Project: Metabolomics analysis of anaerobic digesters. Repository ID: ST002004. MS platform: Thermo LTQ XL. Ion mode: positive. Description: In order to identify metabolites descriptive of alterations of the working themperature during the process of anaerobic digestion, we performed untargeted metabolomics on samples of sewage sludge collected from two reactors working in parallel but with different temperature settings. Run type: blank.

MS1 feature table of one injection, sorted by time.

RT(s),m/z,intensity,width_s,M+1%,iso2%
225,326.067,1.1e4,6,-,-
225,435.250,5.1e3,23,-,-
229,325.073,1.3e4,21,-,-
229,210.079,9.3e3,97,-,-
229,713.068,8.0e3,23,-,-
230,60.044,3.7e5,6,-,-
230,268.103,1.3e4,26,-,-
231,326.067,1.5e4,40,-,-
231,286.107,1.3e4,17,-,-
231,286.105,1.2e4,7,-,-
231,136.061,6.0e3,55,-,-
232,59.060,3.7e5,9,-,-
232,286.121,1.4e4,8,-,-
232,286.124,4.9e3,7,-,-
233,89.079,6.4e3,9,-,-
234,96.921,1.0e4,39,-,-
236,88.075,3.4e5,5,-,-
236,235.190,6.6e3,19,-,-
237,268.097,1.7e4,8,-,-
237,350.326,9.1e3,21,-,-
237,172.133,6.3e3,14,-,-
237,715.064,6.0e3,16,-,-
237,136.061,5.5e3,30,-,-
237,286.099,5.4e3,17,-,-
238,124.086,1.3e4,14,-,-
238,56.049,5.9e3,18,-,-
238,64.017,5.4e3,7,-,-
239,419.276,5.4e3,23,-,-
240,88.075,3.3e5,8,-,-
240,289.113,6.7e3,28,-,-
240,553.209,5.8e3,5,-,-
241,244.190,2.4e4,8,17,-
242,88.075,3.2e5,9,-,-
242,226.180,9.0e3,14,-,-
242,81.044,8.4e3,12,-,-
242,389.062,6.3e3,9,-,-
243,101.071,8.0e4,87,-,-
243,325.073,1.5e4,20,-,-
243,438.378,1.4e4,132,35,-
243,391.224,6.0e3,13,-,-
243,711.071,5.8e3,40,-,-
243,286.129,5.8e3,21,-,-
244,380.337,5.2e3,42,-,-
246,104.992,7.7e3,9,-,-
246,251.185,5.1e3,36,-,-
249,328.321,1.6e4,98,-,-
250,59.060,3.7e5,4,-,-
250,88.075,3.4e5,5,2,-
250,302.305,2.2e4,140,-,-
250,105.042,1.4e4,30,-,-
251,286.098,5.6e3,8,-,-
252,88.075,3.2e5,9,-,-
252,286.121,1.9e4,8,-,-
252,64.016,9.4e3,8,-,-
253,171.149,7.6e4,209,-,-
253,325.072,1.3e4,13,-,-
253,163.132,5.0e3,12,-,-
254,181.028,7.3e3,25,-,-
254,567.329,6.0e3,16,-,-
254,230.175,5.1e3,23,-,-
255,143.081,1.0e4,17,-,-
256,286.099,5.9e3,20,-,-
257,207.159,1.1e4,21,-,-
257,129.077,5.8e3,54,-,-
258,104.992,1.4e4,17,-,-
259,468.388,1.0e4,4,-,-
260,136.940,6.6e3,35,-,-
261,56.049,6.3e3,8,-,-
262,88.075,3.1e5,14,-,-
262,100.112,5.6e3,37,-,-
263,389.062,5.1e3,16,-,-
264,131.082,9.8e3,4,-,-
264,82.052,4.9e3,7,-,-
267,83.060,2.0e4,12,-,-
267,496.420,7.8e3,15,-,-
269,143.081,5.3e3,9,-,-
270,356.353,5.1e3,11,-,-
272,64.015,6.6e3,21,-,-
273,268.096,1.5e4,20,-,-
273,96.921,1.2e4,30,-,-
273,193.143,8.2e3,10,-,-
273,129.077,5.7e3,29,-,-
273,123.940,5.6e3,10,-,-
274,88.075,3.0e5,8,-,-
274,325.073,1.9e4,23,-,-
274,114.091,1.5e4,28,-,-
274,377.326,5.5e3,37,-,-
274,95.024,5.2e3,13,-,-
274,556.441,5.1e3,23,-,-
275,81.044,9.2e3,25,-,-
275,358.368,6.3e3,63,-,-
275,380.337,5.2e3,51,-,-
276,60.044,3.7e5,6,-,-
276,59.061,5.0e3,16,-,-
277,181.028,8.6e3,20,-,-
278,146.980,1.3e4,10,-,-
278,479.276,5.5e3,17,-,-
279,286.108,1.2e4,7,-,-
280,101.071,7.9e4,22,-,-
280,286.106,1.5e4,20,-,-
280,325.072,1.3e4,8,-,-
281,105.042,1.9e4,37,-,-
281,424.363,9.3e3,12,-,-
281,268.098,9.1e3,13,-,-
281,371.298,9.0e3,32,-,-
281,194.855,4.9e3,11,-,-
282,164.110,2.5e5,23,5,-
282,198.185,4.6e4,107,-,-
284,59.060,3.6e5,5,-,-
284,60.044,3.4e5,6,-,-
284,326.067,1.2e4,13,-,-
285,286.128,5.7e3,41,-,-
285,394.352,1.1e4,25,-,-
285,286.099,7.6e3,21,-,-
285,364.342,6.9e3,13,-,-
285,131.081,5.8e3,9,-,-
285,113.045,5.4e3,52,-,-
286,316.321,6.0e3,29,-,-
286,239.106,5.6e3,27,-,-
287,88.075,3.0e5,14,2,-
287,82.052,5.4e3,8,-,-
288,112.895,2.5e4,21,-,-
288,136.940,8.8e3,8,-,-
289,95.024,5.8e3,10,-,-
289,354.285,5.4e3,46,-,-
291,120.966,1.5e4,21,-,-
291,80.947,5.2e3,7,-,-
292,286.106,1.5e4,13,-,-
292,166.974,1.3e4,54,-,-
292,289.113,7.5e3,53,-,-
293,286.129,6.2e3,9,-,-
293,125.070,5.1e3,26,-,-
295,88.075,3.0e5,12,-,-
295,502.373,3.4e4,226,-,-
295,206.024,7.3e3,48,-,-
295,235.190,5.2e3,18,-,-
296,370.295,3.5e4,274,-,-
296,288.117,1.3e4,32,-,-
296,415.324,8.8e3,50,-,-
296,468.389,8.3e3,43,-,-
297,368.028,8.0e3,9,-,-
298,325.072,1.8e4,22,-,-
298,114.091,1.5e4,21,-,-
298,165.113,1.3e4,16,-,-
298,267.171,7.5e3,20,-,-
298,713.067,7.4e3,23,-,-
298,136.061,7.2e3,34,-,-
299,553.208,8.3e3,23,-,-
299,286.106,1.5e4,17,-,-
299,286.122,1.2e4,16,-,-
299,151.096,1.2e4,8,-,-
300,372.347,1.3e4,57,-,-
300,67.029,5.3e3,33,-,-
300,79.029,5.3e3,37,-,-
301,105.042,1.9e4,22,-,-
301,419.276,6.1e3,30,-,-
301,168.123,5.9e3,36,-,-
302,303.308,5.6e3,21,-,-
302,79.992,5.1e3,10,-,-
303,547.402,9.4e3,35,-,-
304,88.075,2.8e5,6,-,-
304,104.992,1.9e4,24,-,-
304,228.196,9.3e3,15,-,-
304,166.097,5.5e3,52,-,-
305,164.110,3.5e5,27,-,-
305,590.425,1.4e4,32,43,-
305,556.441,5.7e3,10,-,-
305,309.098,5.6e3,6,-,-
305,406.203,5.4e3,8,-,-
306,120.966,1.4e4,11,-,-
307,286.128,8.3e3,7,-,-
307,129.077,5.8e3,12,-,-
307,270.093,5.1e3,17,-,-
308,112.896,2.1e4,10,-,-
309,65.019,1.0e4,22,-,-
310,268.097,1.7e4,19,-,-
310,634.452,5.9e3,62,-,-
311,325.073,2.0e4,15,-,-
311,66.149,6.1e3,102,-,-
311,227.127,5.4e3,13,-,-
312,182.948,1.8e4,40,-,-
312,284.222,1.1e4,18,-,-
312,82.052,7.9e3,35,-,-
314,391.224,8.6e3,66,-,-
314,570.456,7.1e3,54,-,-
315,350.326,6.2e3,14,-,-
316,172.133,5.8e3,22,-,-
316,100.112,5.3e3,41,-,-
317,96.921,1.7e4,18,-,-
317,124.087,1.2e4,8,-,-
318,325.072,1.8e4,6,-,-
318,435.251,8.1e3,31,-,-
318,145.097,5.3e3,11,-,-
320,101.071,1.1e5,38,-,-
320,268.097,1.6e4,10,31,-
320,496.420,8.9e3,84,-,-
320,67.029,5.0e3,10,-,-
321,286.108,1.8e4,17,-,-
321,526.430,1.1e4,53,-,-
321,286.096,6.1e3,8,-,-
